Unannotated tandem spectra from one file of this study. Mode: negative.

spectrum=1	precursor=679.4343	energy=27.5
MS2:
61.9883 = 100
255.2311 = 13
394.4657 = 14
$$$$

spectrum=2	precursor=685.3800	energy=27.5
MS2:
59.0138 = 10
61.9884 = 4
78.9589 = 4
96.9601 = 100
123.0451 = 4
134.0375 = 9
135.0456 = 4
149.0612 = 4
150.0686 = 24
152.0116 = 4
161.0244 = 8
163.0763 = 9
164.0842 = 5
167.0349 = 5
178.0271 = 7
179.1077 = 13
193.0505 = 18
493.3181 = 5
505.3152 = 6
522.3204 = 5
523.3271 = 6
685.3821 = 88
$$$$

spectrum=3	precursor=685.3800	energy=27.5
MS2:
59.0138 = 10
61.9884 = 4
78.9589 = 4
96.9601 = 100
123.0451 = 4
134.0375 = 9
135.0456 = 4
149.0612 = 4
150.0686 = 24
152.0116 = 4
161.0244 = 8
163.0763 = 9
164.0842 = 5
167.0349 = 5
178.0271 = 7
179.1077 = 13
193.0505 = 18
493.3181 = 5
505.3152 = 6
522.3204 = 5
523.3271 = 6
685.3821 = 88
$$$$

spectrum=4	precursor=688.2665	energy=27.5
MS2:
61.9883 = 100
$$$$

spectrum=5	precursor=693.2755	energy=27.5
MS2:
59.0137 = 20
93.0345 = 17
96.9599 = 12
173.0455 = 51
191.0560 = 48
209.1181 = 27
267.0775 = 12
280.0847 = 11
281.0928 = 25
295.1091 = 28
296.1161 = 23
397.1347 = 31
415.1442 = 12
501.1420 = 17
511.1967 = 17
519.1503 = 24
607.2587 = 13
633.2564 = 25
643.2396 = 12
675.2664 = 100
676.2710 = 18
693.2852 = 58
$$$$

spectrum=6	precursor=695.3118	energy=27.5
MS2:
59.0138 = 100
78.9590 = 16
152.9960 = 5
279.2329 = 9
415.2257 = 4
695.3112 = 40
$$$$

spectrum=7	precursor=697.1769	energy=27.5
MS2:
59.0138 = 100
61.9884 = 3
121.0299 = 3
535.2579 = 2
$$$$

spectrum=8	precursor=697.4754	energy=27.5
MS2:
83.0502 = 4
125.0973 = 3
127.1129 = 5
155.1078 = 2
163.1129 = 3
165.0920 = 2
165.1282 = 2
201.1131 = 100
202.1166 = 5
209.1181 = 69
210.1216 = 4
223.0608 = 2
227.1287 = 32
245.1392 = 51
246.1428 = 4
451.3286 = 3
$$$$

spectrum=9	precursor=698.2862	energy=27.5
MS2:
61.9883 = 100
$$$$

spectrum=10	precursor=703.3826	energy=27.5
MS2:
61.9882 = 100
69.9252 = 48
69.9293 = 85
78.0264 = 24
78.9589 = 46
152.9956 = 48
155.8446 = 31
188.2263 = 26
209.1176 = 56
255.2321 = 95
256.2352 = 51
261.0483 = 27
277.2170 = 35
439.6680 = 27
551.9644 = 25
703.3876 = 44
$$$$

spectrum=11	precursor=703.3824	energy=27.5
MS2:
61.9883 = 100
78.9590 = 35
127.1285 = 15
152.9957 = 36
171.1021 = 18
209.1182 = 41
217.9926 = 13
241.1435 = 41
255.2315 = 71
256.2352 = 22
277.2167 = 26
$$$$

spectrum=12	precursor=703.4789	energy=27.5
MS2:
59.0138 = 100
61.9883 = 2
91.0400 = 3
293.2122 = 29
294.2150 = 3
$$$$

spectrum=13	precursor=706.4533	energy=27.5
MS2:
61.9883 = 100
$$$$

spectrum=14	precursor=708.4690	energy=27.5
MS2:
61.9883 = 100
80.9651 = 5
$$$$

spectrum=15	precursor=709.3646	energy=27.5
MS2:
83.0502 = 5
125.0972 = 2
127.1127 = 3
163.1126 = 3
165.1285 = 2
201.1131 = 49
202.1165 = 3
209.1181 = 100
210.1214 = 7
227.1287 = 34
245.1392 = 29
253.0925 = 7
$$$$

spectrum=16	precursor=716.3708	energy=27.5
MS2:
61.9883 = 100
$$$$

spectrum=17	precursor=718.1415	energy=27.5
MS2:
61.9883 = 12
72.9930 = 2
119.0503 = 5
133.0296 = 15
135.0453 = 9
149.0241 = 4
150.0326 = 4
161.0244 = 100
162.0278 = 4
163.0400 = 11
179.0346 = 5
181.0506 = 25
267.0659 = 9
311.0558 = 16
313.0715 = 3
343.0819 = 43
344.0857 = 4
475.1025 = 2
$$$$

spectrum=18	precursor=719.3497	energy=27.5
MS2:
59.0153 = 3
61.9862 = 6
61.9899 = 9
71.0115 = 3
71.0160 = 3
83.0477 = 4
101.0215 = 3
161.0930 = 3
163.1087 = 3
179.1035 = 7
197.1139 = 62
197.1339 = 7
197.1432 = 3
198.1175 = 4
209.1137 = 61
210.1169 = 4
227.1242 = 4
241.1034 = 4
253.0877 = 4
687.3226 = 100
688.3257 = 21
719.3497 = 26
$$$$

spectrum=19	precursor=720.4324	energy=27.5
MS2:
61.9883 = 100
255.2332 = 3
256.2365 = 2
277.2170 = 4
$$$$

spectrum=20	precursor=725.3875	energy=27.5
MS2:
78.9590 = 62
96.9695 = 6
152.9958 = 87
171.0065 = 12
171.1025 = 100
199.0974 = 15
201.1131 = 15
207.1026 = 11
209.1180 = 8
225.1132 = 17
227.0328 = 7
253.2167 = 19
279.2325 = 8
399.1419 = 46
453.1522 = 14
471.1636 = 38
489.1743 = 17
635.3555 = 39
636.3588 = 8
707.3766 = 39
708.3803 = 7
725.3847 = 22
$$$$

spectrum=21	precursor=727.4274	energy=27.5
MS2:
59.0138 = 14
171.1026 = 100
172.1062 = 5
253.0926 = 5
277.2170 = 51
278.2206 = 5
407.1921 = 4
$$$$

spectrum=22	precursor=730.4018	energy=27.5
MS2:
61.9883 = 100
$$$$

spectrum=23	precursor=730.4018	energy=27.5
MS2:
61.9883 = 100
$$$$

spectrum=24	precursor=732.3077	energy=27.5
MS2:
61.9883 = 100
$$$$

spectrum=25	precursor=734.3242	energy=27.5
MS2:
61.9883 = 100
$$$$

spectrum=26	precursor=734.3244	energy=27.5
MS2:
61.9883 = 100
209.1183 = 3
$$$$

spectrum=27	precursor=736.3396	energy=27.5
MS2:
61.9883 = 100
$$$$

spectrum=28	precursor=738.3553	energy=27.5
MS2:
61.9883 = 100
$$$$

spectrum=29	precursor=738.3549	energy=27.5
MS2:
61.9883 = 100
$$$$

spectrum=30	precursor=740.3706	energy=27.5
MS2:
61.9883 = 100
$$$$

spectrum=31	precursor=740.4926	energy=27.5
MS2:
61.9883 = 100
740.4918 = 2
$$$$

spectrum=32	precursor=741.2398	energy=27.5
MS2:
96.9601 = 10
96.9694 = 2
199.0403 = 4
209.0603 = 2
211.0401 = 7
224.0480 = 2
227.0349 = 44
227.0714 = 3
228.0423 = 20
237.0553 = 2
238.0630 = 3
239.0708 = 3
240.0426 = 7
241.0499 = 5
249.0553 = 2
255.0662 = 5
265.0501 = 2
267.0660 = 7
283.0607 = 4
311.0559 = 100
312.0591 = 9
355.0454 = 8
$$$$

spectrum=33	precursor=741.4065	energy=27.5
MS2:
59.0137 = 19
61.9883 = 4
71.0139 = 2
96.9600 = 4
119.0502 = 4
149.0604 = 4
150.0685 = 52
151.0720 = 3
162.0689 = 3
163.0402 = 2
163.0763 = 27
164.0841 = 11
179.1077 = 24
311.2572 = 2
313.2380 = 16
327.0880 = 3
475.3425 = 5
492.3455 = 28
493.3528 = 28
494.3524 = 5
697.4160 = 100
698.4202 = 25
$$$$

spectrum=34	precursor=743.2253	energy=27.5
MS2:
123.0452 = 63
124.0483 = 2
153.0557 = 100
154.0589 = 5
357.1189 = 27
358.1218 = 2
$$$$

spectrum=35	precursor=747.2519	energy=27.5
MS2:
59.0138 = 100
96.9602 = 4
152.9953 = 2
265.1476 = 5
455.1700 = 5
473.1814 = 5
496.1391 = 3
512.1352 = 10
526.1492 = 10
527.1512 = 4
569.1644 = 2
601.1944 = 4
614.2021 = 74
615.2028 = 21
646.1912 = 10
647.1953 = 3
687.2333 = 4
747.2518 = 70
$$$$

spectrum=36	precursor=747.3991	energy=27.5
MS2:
61.9880 = 6
71.0136 = 7
78.9587 = 4
78.9857 = 7
79.9573 = 13
80.9651 = 75
85.0292 = 3
94.9809 = 18
96.9599 = 3
101.0243 = 2
106.9808 = 4
122.9758 = 4
125.0241 = 2
134.9756 = 6
148.9913 = 4
152.9862 = 6
164.9864 = 10
225.0076 = 14
255.2323 = 7
256.2353 = 2
281.2477 = 4
747.3987 = 100
$$$$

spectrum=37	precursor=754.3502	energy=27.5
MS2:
61.9883 = 100
$$$$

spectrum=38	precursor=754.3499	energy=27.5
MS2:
61.9883 = 100
$$$$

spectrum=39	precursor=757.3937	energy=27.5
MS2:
61.9882 = 79
63.9631 = 19
72.9971 = 24
78.9589 = 22
129.1286 = 18
156.8819 = 18
225.1129 = 29
421.4729 = 18
509.5804 = 21
519.1976 = 20
757.3919 = 100
$$$$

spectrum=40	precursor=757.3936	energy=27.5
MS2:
61.9882 = 100
78.9583 = 20
87.0084 = 25
152.8280 = 21
152.9958 = 31
207.1021 = 25
208.1048 = 28
225.1133 = 25
255.2342 = 27
277.2164 = 70
301.6991 = 21
739.8958 = 23
757.3965 = 63
$$$$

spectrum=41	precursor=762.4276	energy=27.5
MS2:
61.9883 = 100
80.9651 = 3
$$$$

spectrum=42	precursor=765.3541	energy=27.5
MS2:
60.9930 = 17
88.9880 = 100
89.0244 = 8
$$$$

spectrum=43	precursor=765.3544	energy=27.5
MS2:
60.9930 = 18
88.0040 = 2
88.9880 = 100
89.0244 = 11
$$$$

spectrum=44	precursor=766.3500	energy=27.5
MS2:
61.9883 = 100
161.0244 = 4
455.1352 = 3
$$$$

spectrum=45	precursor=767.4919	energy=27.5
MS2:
60.9930 = 16
88.9881 = 100
89.0244 = 4
$$$$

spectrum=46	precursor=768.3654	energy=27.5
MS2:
61.9883 = 100
$$$$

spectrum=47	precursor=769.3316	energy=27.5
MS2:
61.9883 = 55
71.0138 = 9
78.9860 = 6
79.9573 = 16
80.9651 = 83
85.0294 = 4
87.0087 = 3
94.9808 = 19
96.9600 = 8
106.9809 = 4
122.9760 = 4
125.0243 = 4
134.9758 = 6
148.9911 = 7
152.9860 = 7
164.9862 = 16
206.9972 = 4
209.1182 = 12
210.1207 = 3
225.0072 = 26
509.1697 = 3
769.3311 = 100
$$$$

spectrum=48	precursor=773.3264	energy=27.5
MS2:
78.9591 = 7
79.9573 = 3
96.9601 = 100
$$$$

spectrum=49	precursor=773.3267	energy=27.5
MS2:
78.9591 = 6
79.9574 = 4
96.9601 = 100
$$$$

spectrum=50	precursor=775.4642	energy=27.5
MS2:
78.9591 = 6
79.9574 = 3
96.9601 = 100
$$$$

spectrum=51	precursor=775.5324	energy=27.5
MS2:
61.9883 = 100
$$$$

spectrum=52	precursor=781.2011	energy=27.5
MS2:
78.9590 = 50
96.9696 = 100
439.0854 = 33
440.0901 = 2
$$$$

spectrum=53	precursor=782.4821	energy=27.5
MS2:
59.0136 = 5
61.9883 = 9
78.9590 = 66
125.0011 = 11
152.9956 = 21
201.1131 = 48
209.1182 = 37
215.1284 = 38
227.1283 = 5
241.1452 = 12
255.2327 = 100
256.2362 = 9
277.2176 = 8
419.2553 = 5
593.3457 = 45
594.3471 = 7
619.3610 = 16
678.4349 = 28
679.4387 = 9
704.4521 = 18
708.4453 = 39
709.4492 = 5
$$$$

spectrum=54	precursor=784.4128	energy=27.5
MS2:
61.9883 = 100
80.9651 = 9
94.9809 = 2
209.1183 = 2
225.0073 = 2
784.4232 = 11
$$$$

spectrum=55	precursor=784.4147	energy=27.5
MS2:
61.9883 = 100
80.9651 = 8
225.0071 = 3
784.4224 = 12
$$$$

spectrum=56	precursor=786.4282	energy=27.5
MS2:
61.9883 = 100
$$$$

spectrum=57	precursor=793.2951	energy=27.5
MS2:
73.0294 = 8
99.9258 = 11
116.9286 = 100
117.0193 = 13
117.9286 = 5
$$$$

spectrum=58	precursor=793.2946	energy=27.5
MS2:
73.0294 = 5
99.9258 = 10
116.9286 = 100
117.0194 = 9
117.9287 = 5
$$$$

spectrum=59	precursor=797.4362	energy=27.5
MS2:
71.0138 = 10
73.0296 = 2
78.9859 = 8
79.9573 = 16
80.9651 = 100
85.0294 = 4
87.0085 = 4
94.9808 = 22
101.0244 = 2
106.9810 = 3
122.9759 = 3
125.0246 = 3
134.9759 = 6
136.9915 = 2
148.9915 = 8
152.9862 = 8
164.9863 = 16
206.9969 = 3
225.0072 = 28
255.2327 = 3
541.1962 = 4
797.4352 = 97
$$$$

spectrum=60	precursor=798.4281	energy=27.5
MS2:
61.9883 = 100
$$$$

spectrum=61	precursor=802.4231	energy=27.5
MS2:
61.9883 = 100
$$$$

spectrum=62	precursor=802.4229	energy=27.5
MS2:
61.9883 = 100
$$$$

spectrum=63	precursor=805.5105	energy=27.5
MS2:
59.0137 = 3
71.0137 = 2
89.0244 = 2
101.0244 = 3
195.1389 = 9
223.1337 = 5
253.0927 = 17
275.2014 = 6
293.2120 = 100
294.2154 = 9
$$$$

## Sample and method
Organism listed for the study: Canna indica
Mass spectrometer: Q Exactive
Title: Reference metabolome of Canna indica, several tissues, redundant spectra removed
